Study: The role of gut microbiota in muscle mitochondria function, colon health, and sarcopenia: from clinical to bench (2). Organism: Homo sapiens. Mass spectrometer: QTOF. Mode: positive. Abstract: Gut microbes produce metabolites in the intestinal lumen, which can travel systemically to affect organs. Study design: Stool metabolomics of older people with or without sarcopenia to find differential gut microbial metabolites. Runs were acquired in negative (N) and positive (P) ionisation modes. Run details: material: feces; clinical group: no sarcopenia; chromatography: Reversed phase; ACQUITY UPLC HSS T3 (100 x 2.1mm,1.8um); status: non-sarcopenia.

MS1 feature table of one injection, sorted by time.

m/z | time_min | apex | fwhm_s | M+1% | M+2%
828.6 | 8.31 | 7.4e2 | 3 | 69 | -
889.5 | 8.31 | 5.6e2 | 3 | 67 | -
490.2 | 8.31 | 3.7e2 | 4 | - | -
458.3 | 8.32 | 5.6e2 | 3 | - | -
376.3 | 8.32 | 2.9e2 | 3 | - | -
545.3 | 8.32 | 4.2e2 | 12 | - | -
783.6 | 8.34 | 2.4e3 | 3 | 44 | -
553.2 | 8.34 | 4.3e2 | 4 | - | -
478.3 | 8.34 | 2.4e2 | 5 | - | -
373.3 | 8.35 | 1.6e3 | 3 | - | -
803.5 | 8.35 | 1.2e3 | 2 | 43 | -
547.4 | 8.35 | 9.6e2 | 6 | 31 | -
355.3 | 8.35 | 9.4e2 | 3 | - | -
830.6 | 8.35 | 3.7e2 | 2 | - | -
591.4 | 8.35 | 3.6e2 | 3 | - | -
473.3 | 8.35 | 3.1e2 | 3 | - | -
460.3 | 8.36 | 2.0e3 | 3 | - | -
461.3 | 8.36 | 1.1e3 | 3 | - | -
476.3 | 8.36 | 9.6e2 | 3 | - | -
501.3 | 8.36 | 9.3e2 | 14 | - | -
850.6 | 8.36 | 6.4e2 | 2 | 77 | -
545.3 | 8.36 | 6.3e2 | 3 | - | -
549.4 | 8.36 | 4.9e2 | 3 | - | -
875.7 | 8.37 | 2.2e3 | 3 | 84 | -
334.1 | 8.37 | 1.4e3 | 3 | 19 | -
477.3 | 8.37 | 9.2e2 | 5 | - | -
289.2 | 8.37 | 7.3e2 | 4 | - | -
449.3 | 8.37 | 5.0e2 | 17 | - | -
563.4 | 8.37 | 3.6e2 | 4 | - | -
374.4 | 8.37 | 4.4e2 | 7 | - | -
520.3 | 8.37 | 2.7e2 | 3 | - | -
81.0 | 8.38 | 2.8e2 | 5 | - | -
395.4 | 8.39 | 5.3e2 | 5 | - | -
499.3 | 8.39 | 3.6e2 | 7 | - | -
581.4 | 8.40 | 1.4e3 | 3 | 30 | -
338.2 | 8.40 | 7.1e2 | 3 | - | -
367.4 | 8.40 | 5.2e2 | 6 | - | -
531.2 | 8.40 | 2.8e2 | 2 | - | -
559.5 | 8.41 | 1.1e3 | 3 | 38 | -
251.2 | 8.42 | 3.4e2 | 10 | - | -
555.4 | 8.42 | 6.8e2 | 2 | - | -
466.4 | 8.42 | 4.0e2 | 2 | - | -
257.0 | 8.43 | 8.6e2 | 18 | - | -
291.2 | 8.43 | 3.1e2 | 9 | - | -
509.2 | 8.44 | 9.4e2 | 3 | - | -
416.2 | 8.44 | 8.8e2 | 3 | - | -
487.2 | 8.44 | 7.2e2 | 4 | - | -
333.2 | 8.44 | 4.2e2 | 13 | - | -
332.3 | 8.44 | 3.2e2 | 8 | - | -
335.2 | 8.44 | 2.9e2 | 5 | - | -
441.3 | 8.44 | 2.6e2 | 6 | - | -
328.2 | 8.45 | 1.6e3 | 3 | - | -
297.2 | 8.45 | 1.3e3 | 56 | - | -
305.3 | 8.45 | 1.1e3 | 30 | - | -
513.2 | 8.46 | 1.2e3 | 3 | 31 | -
535.2 | 8.46 | 1.2e3 | 3 | 35 | -
385.3 | 8.46 | 4.0e2 | 3 | - | -
479.3 | 8.46 | 3.9e2 | 10 | - | -
356.4 | 8.47 | 7.0e2 | 5 | - | -
547.4 | 8.47 | 4.5e2 | 6 | - | -
321.2 | 8.47 | 3.7e2 | 11 | - | -
281.2 | 8.47 | 7.2e2 | 31 | - | -
529.3 | 8.47 | 4.8e2 | 10 | - | -
311.2 | 8.47 | 3.1e2 | 11 | - | -
446.3 | 8.48 | 8.7e2 | 4 | 39 | -
918.7 | 8.49 | 1.4e3 | 2 | 56 | -
397.3 | 8.49 | 8.1e2 | 2 | - | -
901.7 | 8.49 | 7.7e2 | 2 | - | -
372.3 | 8.49 | 4.8e2 | 2 | - | -
415.3 | 8.50 | 7.8e2 | 2 | - | -
473.3 | 8.51 | 9.6e2 | 3 | - | -
157.0 | 8.51 | 5.8e2 | 47 | - | -
595.3 | 8.51 | 4.2e2 | 14 | - | -
159.0 | 8.51 | 2.7e2 | 4 | - | -
531.3 | 8.52 | 7.3e2 | 3 | - | -
337.2 | 8.52 | 4.8e2 | 12 | - | -
466.4 | 8.52 | 4.5e2 | 2 | - | -
293.2 | 8.52 | 4.5e2 | 34 | - | -
415.2 | 8.52 | 1.0e3 | 3 | - | -
437.2 | 8.52 | 5.5e2 | 2 | - | -
295.2 | 8.52 | 3.7e2 | 12 | - | -
314.3 | 8.53 | 6.6e2 | 18 | - | -
224.2 | 8.54 | 1.1e3 | 3 | - | -
124.0 | 8.57 | 6.9e2 | 53 | - | -
553.2 | 8.57 | 2.0e3 | 3 | 35 | -
140.0 | 8.57 | 1.4e3 | 51 | - | -
560.3 | 8.57 | 4.3e2 | 3 | - | -
497.2 | 8.57 | 3.7e2 | 2 | - | -
394.2 | 8.58 | 2.0e3 | 3 | 21 | -
573.3 | 8.59 | 3.8e2 | 4 | - | -
143.0 | 8.63 | 5.6e2 | 17 | - | -
579.4 | 8.64 | 1.3e3 | 3 | 37 | -
374.3 | 8.64 | 1.1e3 | 3 | - | -
557.4 | 8.64 | 9.5e2 | 3 | - | -
394.2 | 8.64 | 8.2e2 | 3 | - | -
372.3 | 8.64 | 4.8e2 | 5 | - | -
396.3 | 8.64 | 4.0e2 | 2 | - | -
515.3 | 8.64 | 3.0e2 | 2 | - | -
457.3 | 8.64 | 2.8e2 | 4 | - | -
245.2 | 8.65 | 8.7e2 | 3 | - | -
475.3 | 8.65 | 3.6e2 | 21 | - | -
130.2 | 8.65 | 3.5e2 | 28 | - | -
501.3 | 8.66 | 4.6e2 | 9 | - | -
529.3 | 8.66 | 2.6e2 | 4 | - | -
94.0 | 8.66 | 4.5e2 | 38 | - | -
547.4 | 8.66 | 3.8e2 | 10 | - | -
519.3 | 8.66 | 2.7e2 | 4 | - | -
432.2 | 8.67 | 1.8e3 | 3 | 29 | -
472.2 | 8.67 | 8.2e2 | 3 | - | -
595.3 | 8.68 | 5.5e2 | 16 | - | -
313.1 | 8.69 | 1.2e3 | 4 | - | -
160.0 | 8.69 | 5.5e2 | 5 | - | -
444.4 | 8.69 | 4.3e2 | 6 | - | -
465.3 | 8.69 | 3.5e2 | 2 | - | -
492.2 | 8.69 | 3.2e2 | 2 | - | -
517.3 | 8.69 | 2.9e2 | 3 | - | -
448.2 | 8.70 | 2.0e3 | 3 | 24 | -
360.1 | 8.70 | 1.7e3 | 3 | 29 | -
361.1 | 8.70 | 7.3e2 | 3 | - | -
186.1 | 8.70 | 5.4e2 | 3 | - | -
190.0 | 8.70 | 4.5e2 | 3 | - | -
311.2 | 8.70 | 3.4e2 | 6 | - | -
470.1 | 8.71 | 2.2e3 | 3 | 27 | -
430.1 | 8.71 | 6.4e2 | 3 | - | -
484.2 | 8.71 | 4.6e2 | 3 | - | -
459.3 | 8.72 | 2.7e2 | 5 | - | -
411.4 | 8.73 | 7.1e2 | 3 | - | -
521.3 | 8.73 | 4.3e2 | 5 | - | -
410.3 | 8.74 | 5.3e2 | 3 | - | -
337.2 | 8.74 | 5.3e2 | 43 | - | -
330.2 | 8.75 | 1.8e3 | 3 | - | -
333.3 | 8.75 | 8.2e2 | 2 | - | -
158.0 | 8.75 | 6.5e2 | 55 | - | -
487.4 | 8.75 | 6.2e2 | 4 | - | -
441.3 | 8.75 | 5.6e2 | 9 | - | -
330.3 | 8.75 | 4.4e2 | 35 | - | -
332.3 | 8.75 | 3.3e2 | 5 | - | -
459.3 | 8.76 | 5.5e2 | 4 | - | -
349.2 | 8.76 | 4.7e2 | 4 | - | -
321.2 | 8.76 | 4.1e2 | 42 | - | -
450.3 | 8.76 | 7.0e2 | 4 | - | -
517.3 | 8.76 | 6.0e2 | 9 | - | -
295.2 | 8.76 | 3.7e2 | 19 | - | -
496.3 | 8.77 | 3.5e2 | 2 | - | -
309.2 | 8.77 | 2.8e2 | 3 | - | -
463.3 | 8.78 | 3.6e2 | 14 | - | -
477.3 | 8.78 | 3.5e2 | 6 | - | -
411.4 | 8.79 | 1.5e3 | 5 | 33 | -
454.4 | 8.79 | 3.8e2 | 3 | - | -
459.3 | 8.80 | 4.1e2 | 3 | - | -
189.1 | 8.81 | 4.9e2 | 6 | - | -
91.1 | 8.81 | 3.4e2 | 6 | - | -
429.4 | 8.81 | 5.5e2 | 6 | - | -
335.2 | 8.82 | 3.1e2 | 15 | - | -
181.0 | 8.83 | 9.6e2 | 45 | - | -
102.0 | 8.83 | 8.5e2 | 45 | - | -
303.2 | 8.84 | 1.4e3 | 4 | - | -
81.0 | 8.84 | 2.7e2 | 5 | - | -
501.4 | 8.85 | 5.2e2 | 15 | - | -
571.3 | 8.85 | 3.0e2 | 2 | - | -
416.2 | 8.86 | 1.1e3 | 3 | - | -
529.3 | 8.86 | 4.6e2 | 13 | - | -
427.4 | 8.87 | 7.2e2 | 4 | - | -
577.4 | 8.87 | 3.5e2 | 3 | - | -
449.4 | 8.88 | 6.3e2 | 2 | - | -
454.1 | 8.88 | 3.9e2 | 2 | - | -
89.1 | 8.88 | 2.4e2 | 5 | - | -
949.3 | 8.89 | 1.2e3 | 2 | 52 | -
502.1 | 8.89 | 4.1e2 | 2 | - | -
269.1 | 8.90 | 9.3e2 | 3 | - | -
362.1 | 8.90 | 5.3e2 | 5 | - | -
123.0 | 8.90 | 5.3e2 | 3 | - | -
263.0 | 8.91 | 4.4e2 | 43 | - | -
296.3 | 8.91 | 3.4e2 | 4 | - | -
185.1 | 8.92 | 2.1e3 | 37 | - | -
343.2 | 8.92 | 6.5e2 | 8 | - | -
477.3 | 8.92 | 4.7e2 | 21 | - | -
80.9 | 8.92 | 3.0e2 | 5 | - | -
425.3 | 8.93 | 4.7e2 | 17 | - | -
515.3 | 8.94 | 1.4e3 | 3 | - | -
457.3 | 8.94 | 6.1e2 | 3 | - | -
475.3 | 8.94 | 5.4e2 | 2 | - | -
314.3 | 8.94 | 4.2e2 | 16 | - | -
397.2 | 8.94 | 3.3e2 | 2 | - | -
346.3 | 8.95 | 4.2e2 | 3 | - | -
338.3 | 8.96 | 2.7e2 | 3 | - | -
105.0 | 8.97 | 7.5e2 | 51 | - | -
480.3 | 8.98 | 4.3e2 | 4 | - | -
499.4 | 8.98 | 3.9e2 | 7 | - | -
529.3 | 8.99 | 4.3e2 | 9 | - | -
597.3 | 9.00 | 7.8e2 | 3 | - | -
547.4 | 9.00 | 3.3e2 | 13 | - | -
459.3 | 9.00 | 3.0e2 | 8 | - | -
212.0 | 9.01 | 1.8e3 | 4 | - | -
389.3 | 9.01 | 1.5e3 | 7 | 23 | -
155.0 | 9.01 | 1.2e3 | 3 | - | -
214.0 | 9.01 | 8.1e2 | 2 | - | -
282.3 | 9.01 | 5.9e2 | 2 | - | -
183.0 | 9.01 | 5.6e2 | 2 | - | -
335.2 | 9.01 | 3.8e2 | 7 | - | -
